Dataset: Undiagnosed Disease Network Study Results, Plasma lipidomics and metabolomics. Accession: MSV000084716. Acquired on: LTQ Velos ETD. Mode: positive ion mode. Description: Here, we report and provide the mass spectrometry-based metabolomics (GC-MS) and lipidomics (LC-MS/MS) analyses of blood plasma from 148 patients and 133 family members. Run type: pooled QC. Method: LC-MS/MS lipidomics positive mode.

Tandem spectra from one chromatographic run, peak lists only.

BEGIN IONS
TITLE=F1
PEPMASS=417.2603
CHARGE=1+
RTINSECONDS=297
99.0222 14
123.1237 8
157.1152 12
169.1325 7
341.2738 14
355.1940 7
358.3060 10
383.1519 23
400.1831 24
401.1736 100
END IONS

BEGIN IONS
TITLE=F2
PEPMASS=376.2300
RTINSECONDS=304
97.0554 12
99.0137 36
112.9931 11
123.0873 7
157.0246 50
169.1137 6
320.1935 10
341.2551 34
358.2913 24
359.1507 100
END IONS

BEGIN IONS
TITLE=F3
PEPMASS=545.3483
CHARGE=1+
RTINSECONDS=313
415.2741 31
485.2088 28
487.2432 30
489.1874 16
499.4594 15
501.2940 18
509.4011 16
510.3307 28
527.2927 100
528.2442 79
END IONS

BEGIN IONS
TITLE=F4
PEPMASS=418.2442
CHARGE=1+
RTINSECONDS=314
275.2288 6
331.2530 8
359.2212 21
361.2898 6
363.2074 12
373.3158 7
383.2778 8
384.2895 10
401.2715 100
402.2656 27
END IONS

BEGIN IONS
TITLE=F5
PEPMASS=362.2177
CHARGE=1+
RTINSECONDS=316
97.1155 14
99.0238 17
113.0437 19
115.1530 9
123.1344 13
157.0214 13
327.1543 8
344.1361 16
345.1632 100
362.2134 61
END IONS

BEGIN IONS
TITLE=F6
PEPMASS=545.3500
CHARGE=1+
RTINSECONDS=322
415.2408 18
485.3291 24
487.2766 13
499.3602 13
501.3335 10
509.2742 12
510.2505 44
527.1931 100
528.3348 66
536.4937 14
END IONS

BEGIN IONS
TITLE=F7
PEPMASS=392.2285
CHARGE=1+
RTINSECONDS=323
99.0273 31
113.0103 34
115.1291 14
123.1104 13
157.0701 24
332.1732 18
334.1526 15
357.1760 32
374.2696 93
375.1474 100
END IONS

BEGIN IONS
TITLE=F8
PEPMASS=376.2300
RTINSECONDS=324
99.0252 28
113.0783 10
157.0712 44
169.1241 9
319.1235 19
320.1197 59
341.1851 38
358.3116 23
359.1611 100
376.2348 53
END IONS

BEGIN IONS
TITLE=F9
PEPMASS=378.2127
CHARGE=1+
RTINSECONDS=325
97.1363 40
99.1006 54
101.1289 28
111.1273 29
113.0469 38
115.1080 30
157.1838 49
248.2168 38
360.3411 100
361.2872 57
END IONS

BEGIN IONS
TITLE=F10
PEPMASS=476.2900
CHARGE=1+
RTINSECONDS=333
113.1149 8
123.1284 8
157.0544 8
346.2578 12
399.2190 8
420.3185 18
441.3083 20
457.4081 8
458.4023 26
459.2750 100
END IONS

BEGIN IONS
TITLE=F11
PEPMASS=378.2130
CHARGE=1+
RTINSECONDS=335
95.1102 25
111.1285 46
113.0745 35
123.1107 49
142.1510 23
155.2002 21
157.0421 48
248.1718 62
360.2354 100
361.2454 91
END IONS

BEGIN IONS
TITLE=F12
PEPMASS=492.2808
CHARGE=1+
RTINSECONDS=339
123.1125 14
184.0197 23
362.2059 36
432.1857 24
456.5594 11
457.2779 14
474.3605 99
475.2588 48
483.5924 10
492.2870 100
END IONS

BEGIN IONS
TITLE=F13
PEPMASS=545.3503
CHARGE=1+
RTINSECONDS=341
180.9243 13
415.2601 15
457.3987 22
485.4409 25
487.3210 26
509.4430 24
510.4278 23
527.3893 100
528.3555 99
538.8923 12
END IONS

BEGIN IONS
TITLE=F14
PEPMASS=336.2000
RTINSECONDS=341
97.0643 51
115.0751 72
236.1722 56
318.1656 56
318.2095 100
318.2430 55
END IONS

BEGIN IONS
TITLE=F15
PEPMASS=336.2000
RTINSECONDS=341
101.0869 10
123.1387 16
164.1577 16
206.2177 10
218.1646 11
222.1613 15
248.2809 13
276.2229 13
318.2419 100
319.1866 49
END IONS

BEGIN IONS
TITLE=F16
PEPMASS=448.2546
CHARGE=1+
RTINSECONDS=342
99.0794 20
115.1052 26
123.0339 18
157.0782 24
169.0799 32
318.2170 37
413.2767 26
429.3558 27
430.4870 75
431.2464 100
END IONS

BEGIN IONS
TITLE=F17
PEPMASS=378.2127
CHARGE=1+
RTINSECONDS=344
97.1303 60
98.9985 61
101.0870 38
113.0617 32
115.1344 47
123.0016 30
157.0266 36
248.0860 51
360.4094 90
361.1872 100
END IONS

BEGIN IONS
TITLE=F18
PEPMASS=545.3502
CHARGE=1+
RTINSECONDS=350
415.2469 29
457.2729 24
469.2081 15
485.3539 16
487.3795 31
509.4678 20
510.3138 31
527.2603 96
528.2265 100
536.6447 21
END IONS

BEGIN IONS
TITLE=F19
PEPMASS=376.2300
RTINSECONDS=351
97.1242 9
99.1312 30
113.0714 11
157.0401 45
169.1406 7
319.1415 28
320.0870 100
341.2571 30
358.3477 31
359.1713 84
END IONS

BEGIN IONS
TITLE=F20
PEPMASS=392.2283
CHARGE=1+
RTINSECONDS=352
97.1348 12
99.0320 15
113.0809 15
115.0295 10
125.0941 9
157.1070 20
357.1306 23
374.2119 58
375.1556 63
392.2271 100
END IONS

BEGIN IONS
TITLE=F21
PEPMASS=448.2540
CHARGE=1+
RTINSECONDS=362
99.0519 16
109.0989 15
112.9768 18
169.0506 29
318.1636 35
403.2431 16
413.1445 26
429.3820 20
430.4001 63
431.2206 100
END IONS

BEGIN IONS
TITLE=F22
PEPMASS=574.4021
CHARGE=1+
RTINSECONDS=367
401.2758 13
481.3703 9
497.2301 16
511.3497 9
514.0995 10
521.4089 9
539.3478 60
555.5994 13
556.6218 41
557.4542 100
END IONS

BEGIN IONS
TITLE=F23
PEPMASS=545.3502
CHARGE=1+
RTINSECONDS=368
341.2401 17
415.2347 15
445.3684 17
457.2074 16
485.2879 21
487.3729 27
501.3132 24
510.0003 16
527.3580 100
528.3173 75
END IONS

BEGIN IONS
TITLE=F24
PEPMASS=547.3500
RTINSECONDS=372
417.2104 18
473.5291 13
487.1759 16
489.2256 16
501.3895 12
511.3081 20
512.3849 25
529.2849 100
530.2913 82
538.5448 15
END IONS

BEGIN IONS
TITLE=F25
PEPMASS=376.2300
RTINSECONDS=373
99.0398 31
111.0321 7
113.1055 10
115.0403 8
157.0212 41
319.1538 17
320.1150 61
340.9943 35
358.3176 29
359.1922 100
END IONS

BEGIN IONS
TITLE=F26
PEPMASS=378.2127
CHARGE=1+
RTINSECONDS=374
97.1242 44
101.1248 18
113.1161 51
115.1369 39
157.1359 42
171.1626 19
248.2065 36
318.2748 17
360.3375 100
361.1990 79
END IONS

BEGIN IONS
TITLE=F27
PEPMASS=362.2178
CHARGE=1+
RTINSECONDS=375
97.0890 10
99.1197 13
111.1389 10
113.0319 17
123.1060 8
157.0571 13
232.2518 9
327.2951 9
344.2711 27
345.2591 100
END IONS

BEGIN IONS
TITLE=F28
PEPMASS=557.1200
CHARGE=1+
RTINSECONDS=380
539.3633 100
END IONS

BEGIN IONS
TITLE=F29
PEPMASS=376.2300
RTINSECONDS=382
97.0549 10
99.0575 31
113.1166 10
123.1398 7
157.0174 44
169.0945 9
316.2418 8
341.2077 31
358.3674 34
359.1938 100
END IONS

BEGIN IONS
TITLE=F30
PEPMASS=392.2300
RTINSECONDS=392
97.0861 12
99.0155 19
113.0517 19
115.0335 10
123.0555 14
157.0846 19
356.9159 27
373.2890 19
374.2782 100
375.1657 75
END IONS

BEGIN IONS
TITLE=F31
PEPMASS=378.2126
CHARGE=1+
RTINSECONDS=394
99.0670 81
101.0266 34
111.1454 23
113.0827 31
115.0793 54
141.1326 33
157.0490 56
248.1547 41
360.2959 100
361.2280 63
END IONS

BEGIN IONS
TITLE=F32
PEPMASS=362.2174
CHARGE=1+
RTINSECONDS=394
97.0592 16
99.0326 17
113.0778 17
115.0807 10
157.0894 12
232.0059 7
327.1575 11
344.2445 33
345.1583 100
362.2209 91
END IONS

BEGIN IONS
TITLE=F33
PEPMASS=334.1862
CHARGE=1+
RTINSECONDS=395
97.1225 33
99.1074 32
101.0254 33
113.0784 22
115.1062 24
167.0217 28
171.0283 40
299.2204 23
316.1916 73
317.1331 100
END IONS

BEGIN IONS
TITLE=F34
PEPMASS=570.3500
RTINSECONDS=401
104.1068 44
105.1101 11
184.0735 100
185.0771 31
186.0776 13
195.2018 1
509.2019 2
551.3325 8
552.3354 7
570.3461 27
END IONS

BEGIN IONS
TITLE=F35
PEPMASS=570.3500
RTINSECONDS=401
184.0429 25
185.1408 6
371.2494 2
509.2501 2
535.3817 2
550.3890 2
551.4235 100
552.3737 70
553.4072 21
570.3513 14
END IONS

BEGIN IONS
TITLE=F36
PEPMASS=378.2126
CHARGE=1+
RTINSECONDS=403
99.0285 63
101.0777 39
111.0739 25
113.0262 43
115.1464 65
137.0756 18
248.1594 30
318.0829 20
360.3138 100
361.2014 77
END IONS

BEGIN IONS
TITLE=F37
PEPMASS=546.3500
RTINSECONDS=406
104.1069 45
105.1102 14
125.0006 1
184.0735 100
185.0772 34
186.0777 18
258.1096 2
527.3326 4
528.3345 11
546.3458 34
END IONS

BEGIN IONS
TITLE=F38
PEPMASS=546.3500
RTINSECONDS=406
184.0762 29
185.0972 8
186.1697 2
526.7567 6
527.4366 100
528.3945 63
529.4087 10
END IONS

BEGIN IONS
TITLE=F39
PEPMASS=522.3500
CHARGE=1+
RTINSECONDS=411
104.1068 40
105.1101 13
124.9999 2
184.0734 100
185.0770 39
186.0777 25
258.1105 1
339.2795 2
504.3356 10
522.3456 19
END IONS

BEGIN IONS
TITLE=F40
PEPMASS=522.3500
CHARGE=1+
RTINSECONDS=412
184.0723 25
185.0574 10
186.0644 6
502.4037 4
503.3682 32
504.3502 100
522.3543 8
END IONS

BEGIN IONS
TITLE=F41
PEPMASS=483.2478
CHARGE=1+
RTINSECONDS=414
104.1069 38
146.9820 23
184.0736 97
185.0771 7
258.1104 2
337.2743 12
439.2225 3
464.3141 10
465.3178 3
483.2489 100
END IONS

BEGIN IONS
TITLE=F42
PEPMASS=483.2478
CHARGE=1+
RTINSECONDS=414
104.0740 10
146.9354 3
184.0672 23
185.0404 2
337.2420 2
359.2564 3
439.2016 2
464.3125 66
465.2990 31
483.2418 100
END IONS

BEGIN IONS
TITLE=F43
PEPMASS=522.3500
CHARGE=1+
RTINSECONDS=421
104.1069 45
105.1101 15
106.1105 2
184.0736 100
185.0773 37
186.0779 31
339.2808 2
461.2041 3
504.3361 12
522.3461 29
END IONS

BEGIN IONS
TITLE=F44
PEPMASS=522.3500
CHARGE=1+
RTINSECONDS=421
184.0388 16
185.0400 7
186.1637 4
461.2774 2
486.5165 2
502.3467 4
503.5779 6
504.3654 100
505.3254 1
END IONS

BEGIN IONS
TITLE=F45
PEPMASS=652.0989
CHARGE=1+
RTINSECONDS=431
143.0090 2
171.0228 9
522.2260 2
591.3597 3
592.3082 2
596.2490 3
616.4557 3
633.5859 7
634.5147 13
635.1306 100
END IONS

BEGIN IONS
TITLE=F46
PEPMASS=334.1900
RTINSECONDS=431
97.0894 22
99.0166 18
101.1285 23
115.1126 29
157.1120 21
169.1889 18
171.2095 28
299.2106 31
316.1493 60
317.1857 100
END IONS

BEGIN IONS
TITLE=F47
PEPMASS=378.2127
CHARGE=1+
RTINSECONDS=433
97.0345 28
98.9886 47
111.0688 17
113.1225 31
115.1385 32
137.1176 17
157.1193 22
248.0854 25
360.2610 100
361.1992 32
END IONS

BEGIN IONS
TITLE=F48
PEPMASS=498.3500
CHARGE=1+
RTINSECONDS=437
104.1072 4
105.1096 2
124.9993 1
184.0735 100
185.0772 43
186.0778 35
480.3345 4
498.3464 3
END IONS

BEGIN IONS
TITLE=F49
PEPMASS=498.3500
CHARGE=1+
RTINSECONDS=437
104.0864 2
125.0238 1
184.0644 87
185.0554 34
186.0482 20
478.3493 5
479.3491 47
480.3389 100
481.2245 1
END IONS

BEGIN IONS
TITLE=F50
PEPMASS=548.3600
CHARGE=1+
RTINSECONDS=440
104.1069 43
105.1100 12
106.1110 2
184.0735 100
185.0771 39
186.0779 24
365.2953 2
530.3500 9
540.4271 1
548.3601 20
END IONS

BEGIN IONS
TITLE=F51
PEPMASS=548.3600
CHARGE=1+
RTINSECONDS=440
184.0977 27
185.0884 9
186.1099 4
528.4678 4
529.4788 82
530.4381 100
531.4203 2
END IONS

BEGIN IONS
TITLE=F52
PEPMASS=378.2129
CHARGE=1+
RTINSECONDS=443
97.1026 55
99.0954 86
101.1392 33
111.1255 37
123.1066 42
157.1450 50
248.2828 43
318.3412 31
360.3884 81
361.1678 100
END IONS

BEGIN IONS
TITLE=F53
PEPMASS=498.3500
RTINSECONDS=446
104.1068 9
105.1102 3
137.0572 1
184.0736 100
185.0773 43
186.0779 34
480.3369 6
498.3484 14
END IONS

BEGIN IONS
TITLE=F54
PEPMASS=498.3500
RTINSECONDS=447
184.0414 61
185.0335 27
186.0720 19
438.3631 2
440.3463 2
463.3275 3
478.4164 5
479.3771 13
480.3809 100
481.3420 21
END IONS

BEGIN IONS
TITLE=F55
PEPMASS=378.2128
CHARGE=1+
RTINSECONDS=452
99.0900 64
115.1040 50
123.1441 19
141.1314 17
142.1753 17
157.1421 49
248.1929 43
322.0956 16
360.2953 91
361.2177 100
END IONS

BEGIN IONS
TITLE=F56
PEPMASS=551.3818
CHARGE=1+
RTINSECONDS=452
104.1069 2
146.9819 100
272.2968 1
345.3286 1
346.3337 57
368.3156 6
491.3023 2
492.3080 97
551.3825 19
END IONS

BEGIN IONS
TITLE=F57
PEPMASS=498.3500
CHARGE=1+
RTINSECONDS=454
104.1069 45
105.1101 14
106.1105 2
184.0736 100
185.0772 38
186.0779 25
315.2798 2
479.3327 2
480.3355 11
498.3464 25
END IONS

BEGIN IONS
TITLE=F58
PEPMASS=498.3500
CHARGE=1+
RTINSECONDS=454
104.0988 10
105.0556 4
184.0488 32
185.0849 12
186.0450 4
479.3618 100
480.3349 79
481.1707 1
END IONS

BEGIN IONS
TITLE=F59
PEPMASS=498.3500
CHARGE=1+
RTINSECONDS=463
104.1069 47
105.1101 15
106.1106 2
184.0735 100
185.0773 40
186.0779 28
314.2790 2
315.2803 2
480.3351 11
498.3461 30
END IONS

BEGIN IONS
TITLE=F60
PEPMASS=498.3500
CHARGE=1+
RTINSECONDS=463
104.1175 7
184.0883 21
185.1015 9
186.0588 5
478.4303 4
479.4198 40
480.3787 100
481.2984 1
END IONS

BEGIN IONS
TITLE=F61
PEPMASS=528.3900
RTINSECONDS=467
104.1069 40
184.0735 100
258.1101 2
345.3268 2
510.3830 10
528.3935 39
END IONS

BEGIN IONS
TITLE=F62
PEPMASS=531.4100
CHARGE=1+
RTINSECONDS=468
104.1069 43
105.1102 15
106.1107 2
125.0001 2
184.0736 100
185.0772 38
186.0779 25
348.3415 2
513.3961 11
531.4059 22
END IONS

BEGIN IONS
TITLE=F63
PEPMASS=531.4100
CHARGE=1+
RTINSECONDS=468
184.0677 26
185.0629 9
186.0648 5
511.6548 5
512.4720 68
513.4437 100
END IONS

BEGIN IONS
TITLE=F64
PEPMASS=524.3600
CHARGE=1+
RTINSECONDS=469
184.0618 25
185.0863 8
186.0713 5
504.4511 5
505.4475 44
506.3948 100
507.0192 3
END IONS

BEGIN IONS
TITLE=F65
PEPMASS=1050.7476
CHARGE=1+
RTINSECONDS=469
104.1069 59
124.9999 3
184.0735 100
258.1104 3
346.3336 1
504.3454 10
511.3890 10
522.3561 52
523.3578 2
529.3994 52
END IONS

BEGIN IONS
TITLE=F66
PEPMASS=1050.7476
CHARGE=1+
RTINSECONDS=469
504.3812 13
511.4099 15
522.3755 98
529.3626 100
530.0090 2
536.4001 7
543.4119 7
625.4590 40
632.4993 44
1032.7926 3
END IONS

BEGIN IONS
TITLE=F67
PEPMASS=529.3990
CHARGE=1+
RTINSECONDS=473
104.1069 41
105.1101 8
124.9995 1
184.0736 100
185.0773 21
258.1108 2
347.3366 3
512.3925 10
END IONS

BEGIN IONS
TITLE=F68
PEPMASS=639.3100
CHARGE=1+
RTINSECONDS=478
337.0238 3
338.0272 3
393.0868 5
394.0901 8
395.0926 7
526.1840 14
527.1871 29
582.2465 24
583.2498 100
639.3124 15
END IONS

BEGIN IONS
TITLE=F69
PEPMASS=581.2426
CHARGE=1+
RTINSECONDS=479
469.2598 2
470.2542 1
525.3358 100
526.1942 74
526.9900 2
END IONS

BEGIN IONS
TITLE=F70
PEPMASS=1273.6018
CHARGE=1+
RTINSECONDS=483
225.9759 2
337.0226 6
393.0873 9
469.1188 3
525.1819 27
526.1670 2
581.2432 100
637.3066 28
749.6908 2
1150.8661 2
END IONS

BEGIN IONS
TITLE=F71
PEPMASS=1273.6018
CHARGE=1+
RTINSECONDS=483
469.1747 2
525.1734 11
581.2719 35
637.3768 100
END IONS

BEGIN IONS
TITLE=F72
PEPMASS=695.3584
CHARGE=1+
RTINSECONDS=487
478.8277 21
481.4833 15
505.4642 11
565.3080 12
607.5307 13
635.2427 36
637.1400 54
638.3957 22
677.3637 29
686.8288 100
END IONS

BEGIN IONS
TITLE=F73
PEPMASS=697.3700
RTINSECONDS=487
323.1906 4
453.2632 3
567.4058 8
637.3297 100
638.4590 10
639.5129 4
659.3899 17
660.4001 5
679.5132 19
680.5244 8
END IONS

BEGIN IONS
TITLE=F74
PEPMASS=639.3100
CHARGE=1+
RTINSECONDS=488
338.0276 3
393.0867 4
394.0904 8
395.0922 7
471.1248 3
526.1841 12
527.1868 32
582.2462 20
583.2496 100
639.3120 16
END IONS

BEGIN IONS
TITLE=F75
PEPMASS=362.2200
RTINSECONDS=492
97.1324 17
99.0145 19
101.0636 16
113.0521 21
123.1218 12
157.0638 11
302.1599 13
303.1315 22
344.3201 32
345.1956 100
END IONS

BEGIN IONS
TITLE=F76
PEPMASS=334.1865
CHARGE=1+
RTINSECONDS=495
97.1291 26
101.0889 31
113.1427 27
115.0830 25
123.0977 19
157.1637 25
171.1347 27
215.2472 17
316.1190 65
317.1464 100
END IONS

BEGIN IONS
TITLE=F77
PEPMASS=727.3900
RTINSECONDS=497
104.0916 3
123.0420 7
369.1841 12
395.9356 4
444.1947 3
529.2252 3
557.2087 7
613.2701 37
669.3315 100
727.3803 26
END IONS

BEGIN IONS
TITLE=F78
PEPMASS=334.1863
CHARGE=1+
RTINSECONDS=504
97.1104 32
101.0431 31
149.1314 25
157.0357 18
169.1519 17
171.1958 27
274.1857 18
299.2454 30
316.2525 59
317.2188 100
END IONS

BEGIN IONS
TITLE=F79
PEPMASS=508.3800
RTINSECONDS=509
104.0768 32
184.0700 3
431.3660 2
448.2690 2
449.2773 2
450.3365 1
489.5988 4
490.4113 9
491.3081 2
508.3799 100
END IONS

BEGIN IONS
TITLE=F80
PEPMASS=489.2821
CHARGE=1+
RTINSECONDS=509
359.2834 8
401.3730 7
429.3107 9
431.2814 6
453.3510 7
454.2290 7
470.5170 11
471.4373 100
472.4130 28
480.8800 29
END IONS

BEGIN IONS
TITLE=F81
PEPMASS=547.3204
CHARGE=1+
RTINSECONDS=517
417.1964 18
433.3133 12
459.3236 10
487.2560 29
488.3605 10
489.2906 12
511.4351 14
528.4772 18
529.4120 100
530.3474 35
END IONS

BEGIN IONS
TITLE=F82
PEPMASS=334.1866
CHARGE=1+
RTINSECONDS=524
97.0880 39
101.1146 30
109.0974 22
115.1339 34
169.0861 28
171.1514 28
215.1233 22
274.1554 19
316.1885 75
317.1809 100
END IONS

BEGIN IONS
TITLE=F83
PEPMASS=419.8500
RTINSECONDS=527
99.0891 13
123.1472 17
157.0975 16
331.4053 10
359.3173 13
373.3528 16
385.2489 19
401.3995 100
402.3276 67
403.2631 50
END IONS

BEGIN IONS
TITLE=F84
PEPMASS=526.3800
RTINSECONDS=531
124.9637 2
184.0720 78
185.0502 33
186.0501 19
327.3058 1
506.3499 4
507.4496 31
508.3804 100
509.3799 9
END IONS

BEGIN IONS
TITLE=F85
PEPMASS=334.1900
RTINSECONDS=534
97.0702 30
99.0394 25
101.1232 34
111.0685 20
113.1193 32
115.1167 31
157.0836 24
171.1874 48
316.1797 76
317.1070 100
END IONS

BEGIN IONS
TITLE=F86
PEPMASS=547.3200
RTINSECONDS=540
417.2510 16
459.3270 10
487.2962 76
488.3226 45
503.3061 9
511.5030 12
512.2982 10
528.5247 20
529.4652 100
530.3931 40
END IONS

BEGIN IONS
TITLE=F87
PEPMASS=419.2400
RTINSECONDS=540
335.8315 3
359.8283 4
360.8395 100
377.8402 2
378.8508 2
401.3390 3
419.2422 9
END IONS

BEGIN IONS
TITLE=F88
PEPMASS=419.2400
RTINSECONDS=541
331.4099 7
359.0823 14
360.8274 16
361.8877 8
363.1502 15
373.3318 9
384.2834 7
391.4794 8
401.2820 100
402.2494 19
END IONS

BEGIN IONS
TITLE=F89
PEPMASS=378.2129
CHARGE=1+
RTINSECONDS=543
99.0322 44
101.0975 42
111.1017 34
113.1359 46
115.1570 45
123.0701 27
157.0876 59
248.2132 46
360.2800 100
361.1605 97
END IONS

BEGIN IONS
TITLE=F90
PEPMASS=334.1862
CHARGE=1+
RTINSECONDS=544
111.1387 19
115.1380 31
123.1615 20
157.1047 25
167.1206 27
169.1710 35
171.1773 34
299.2588 30
316.2172 50
317.1953 100
END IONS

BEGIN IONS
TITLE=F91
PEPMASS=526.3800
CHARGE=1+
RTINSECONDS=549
184.0586 27
185.0746 10
186.1174 5
506.4678 5
507.4479 62
508.3955 100
END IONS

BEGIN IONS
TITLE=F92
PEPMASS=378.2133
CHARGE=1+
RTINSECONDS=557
99.1157 20
101.0794 8
113.1225 9
115.0465 17
157.1254 18
248.1853 13
318.1437 7
360.2699 33
361.1921 25
378.2079 100
END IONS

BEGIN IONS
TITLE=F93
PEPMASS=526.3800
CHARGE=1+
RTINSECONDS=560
184.0399 16
185.0875 7
186.0436 4
506.4154 4
507.4150 14
508.3967 100
509.4156 5
END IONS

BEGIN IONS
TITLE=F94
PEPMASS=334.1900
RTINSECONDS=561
101.1139 29
113.0612 24
115.1411 19
149.0832 22
157.1372 17
169.1754 21
171.1258 22
215.0909 23
316.2672 84
317.1442 100
END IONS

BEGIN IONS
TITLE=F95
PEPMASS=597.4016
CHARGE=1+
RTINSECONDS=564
219.1515 100
353.2292 4
467.1802 7
523.3995 3
524.3392 6
537.1066 12
539.3093 5
578.7093 5
579.4915 24
580.3345 24
END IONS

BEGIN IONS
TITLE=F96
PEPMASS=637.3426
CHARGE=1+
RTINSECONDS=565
165.0312 15
241.0624 8
297.1253 12
353.1880 100
393.0873 6
525.1611 7
525.2241 21
581.2067 12
581.2861 86
637.3425 95
END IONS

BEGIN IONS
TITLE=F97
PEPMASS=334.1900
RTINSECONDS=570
97.0976 31
113.0555 30
115.0425 26
141.0723 16
157.0874 25
169.0907 22
171.1532 24
215.1644 23
316.2476 68
317.2438 100
END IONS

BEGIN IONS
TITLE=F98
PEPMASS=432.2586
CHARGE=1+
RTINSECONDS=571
275.2474 6
303.2905 7
321.0777 6
345.2650 8
373.1719 7
387.2457 9
391.3253 6
397.3115 14
415.3272 100
416.2363 55
END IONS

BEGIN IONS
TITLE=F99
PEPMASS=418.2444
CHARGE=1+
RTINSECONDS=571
95.0849 1
123.0808 2
151.1116 1
181.0264 7
321.2100 2
335.8331 4
359.8312 2
359.8488 1
360.8395 100
401.3404 3
END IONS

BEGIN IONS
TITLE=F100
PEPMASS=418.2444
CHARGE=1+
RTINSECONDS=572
275.2512 7
331.2238 7
359.0743 11
361.1168 17
363.1921 18
373.2509 9
383.2391 16
384.2193 10
401.3312 100
402.3003 23
END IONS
